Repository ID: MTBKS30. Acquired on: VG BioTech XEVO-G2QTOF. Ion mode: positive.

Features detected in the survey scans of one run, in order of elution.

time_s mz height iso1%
89 68.997 5.4e2 -
89 140.005 9.3e2 -
89 212.008 7.1e2 16
89 335.939 6.1e2 -
89 172.094 3.4e2 -
90 263.955 6.7e2 -
90 391.996 4.5e2 -
90 232.992 3.3e2 -
90 144.102 4.0e2 -
90 193.034 6.2e2 -
91 263.958 7.4e2 29
91 141.956 3.6e2 -
91 215.016 8.5e2 -
91 201.951 4.0e2 -
91 347.976 3.9e2 -
91 172.094 3.4e2 -
91 182.081 7.9e2 -
91 391.985 4.1e2 -
91 158.962 3.4e2 -
91 291.954 4.7e2 -
92 335.944 6.7e2 -
92 439.981 5.4e2 -
92 407.026 3.8e2 -
92 148.062 3.4e2 -
92 409.022 4.2e2 -
92 201.956 7.3e2 -
93 130.021 5.2e2 -
93 291.958 5.9e2 -
94 263.957 7.2e2 -
94 141.960 5.8e2 -
94 291.949 4.3e2 -
94 263.954 6.3e2 -
94 182.078 5.6e2 -
96 202.952 4.4e2 -
96 335.938 5.4e2 -
96 230.994 3.5e2 -
96 437.965 3.7e2 -
96 182.088 3.4e2 -
97 158.965 3.7e2 -
97 437.971 4.2e2 -
98 128.951 3.7e2 -
98 130.966 4.7e2 -
98 291.948 3.7e2 -
99 308.089 5.2e2 -
99 202.954 4.9e2 -
99 230.992 3.7e2 -
100 182.080 7.2e2 -
100 308.099 3.8e2 -
100 201.957 3.8e2 -
100 141.958 8.2e2 -
101 202.954 4.5e2 -
101 128.950 3.8e2 -
101 182.085 6.2e2 -
102 291.951 3.6e2 -
102 147.032 4.3e2 -
102 148.059 4.2e2 -
102 202.951 3.7e2 -
102 308.090 5.3e2 -
102 111.009 4.4e2 -
103 190.072 4.6e2 -
103 141.964 3.7e2 -
103 113.962 3.9e2 -
104 130.049 8.9e2 -
104 147.028 3.4e2 -
104 130.966 6.5e2 -
104 319.982 3.4e2 -
104 141.958 7.7e2 -
104 165.056 6.8e2 -
105 332.136 3.5e2 -
105 241.155 5.2e2 -
105 132.100 9.8e2 -
106 157.010 3.5e2 -
106 136.075 8.8e2 -
107 308.092 4.6e2 -
107 221.092 5.6e2 -
107 133.103 4.4e2 -
107 242.065 3.4e2 -
107 157.013 4.0e2 -
107 241.157 4.5e2 -
107 175.086 3.9e2 -
108 176.091 4.4e2 -
108 176.089 3.6e2 -
108 202.951 3.8e2 -
109 158.956 4.6e2 16
109 133.105 5.7e2 -
109 101.022 5.1e2 -
109 165.058 4.0e2 -
110 241.153 4.4e2 -
110 202.951 3.9e2 -
111 237.084 5.9e2 -
112 133.105 5.1e2 -
112 237.087 4.9e2 -
112 130.966 7.8e2 -
113 182.984 3.6e2 -
113 130.969 5.1e2 -
113 186.956 3.6e2 -
113 268.108 5.9e2 -
113 152.054 3.6e2 -
113 157.012 4.3e2 -
114 169.975 3.7e2 -
115 139.002 4.7e2 -
115 142.123 4.8e2 17
115 152.056 7.3e2 -
115 186.079 7.0e2 -
116 132.097 3.8e2 -
116 152.052 3.8e2 -
116 128.950 5.5e2 -
116 186.075 9.2e2 10
116 132.101 5.9e2 -
117 202.955 4.8e2 -
117 202.949 5.3e2 -
118 229.158 4.2e2 -
118 237.087 4.1e2 -
118 325.141 5.3e2 -
118 138.998 3.5e2 -
118 146.060 4.4e2 -
119 186.956 5.2e2 -
120 175.087 4.1e2 -
120 203.081 8.7e2 -
121 151.071 3.4e2 -
121 163.083 4.4e2 -
121 138.999 3.5e2 -
121 202.950 4.4e2 -
121 303.089 4.0e2 -
121 221.092 7.8e2 12
122 175.088 3.4e2 -
122 166.085 3.7e2 -
122 209.092 4.4e2 -
122 163.086 7.0e2 20
123 168.101 5.3e2 -
123 145.049 7.4e2 -
123 129.020 4.2e2 -
123 282.155 4.9e2 -
123 306.095 4.6e2 33
123 127.039 4.6e2 -
123 229.107 5.8e2 -
123 318.037 5.6e2 -
123 476.124 4.4e2 -
123 168.102 5.4e2 -
123 233.980 4.7e2 15
123 166.086 3.5e2 -
124 319.050 4.6e2 -
124 129.016 5.0e2 -
124 306.101 4.6e2 -
124 127.042 4.5e2 -
124 168.099 4.1e2 -
125 141.957 5.1e2 -
125 318.047 3.9e2 -
125 210.076 5.0e2 -
125 129.020 4.9e2 -
125 182.983 5.2e2 -
127 286.137 6.0e2 -
127 181.067 3.9e2 -
127 271.074 3.8e2 31
128 169.977 3.8e2 -
128 88.112 7.0e2 -
128 186.955 5.3e2 -
128 460.214 3.7e2 -
129 190.106 3.4e2 -
129 181.063 7.1e2 -
129 186.959 3.5e2 -
129 150.073 4.1e2 -
129 127.070 6.6e2 -
129 605.235 4.3e2 -
130 345.146 3.3e2 -
130 467.053 4.3e2 -
130 356.107 4.1e2 -
130 121.085 4.2e2 -
130 150.071 3.6e2 -
130 110.019 3.4e2 -
130 411.065 7.4e2 -
130 186.955 4.4e2 -
131 467.047 6.0e2 -
131 193.067 5.4e2 -
131 121.087 4.0e2 -
131 356.106 4.2e2 -
132 141.958 5.4e2 -
132 164.039 5.0e2 -
132 139.038 5.4e2 -
132 193.072 6.2e2 -
132 252.142 9.5e2 -
132 202.949 4.8e2 -
132 328.190 3.9e2 -
132 129.016 3.5e2 -
133 247.129 5.2e2 -
134 123.043 9.0e2 -
135 193.071 6.9e2 -
135 169.976 3.7e2 -
135 355.101 6.6e2 -
136 209.096 5.1e2 -
136 251.148 4.7e2 -
136 138.091 4.3e2 -
136 192.065 9.0e2 -
136 110.020 4.0e2 -
136 202.947 3.3e2 -
137 131.048 8.4e2 -
137 149.059 7.7e2 -
137 121.063 4.6e2 -
137 103.054 4.0e2 -
137 129.018 3.8e2 -
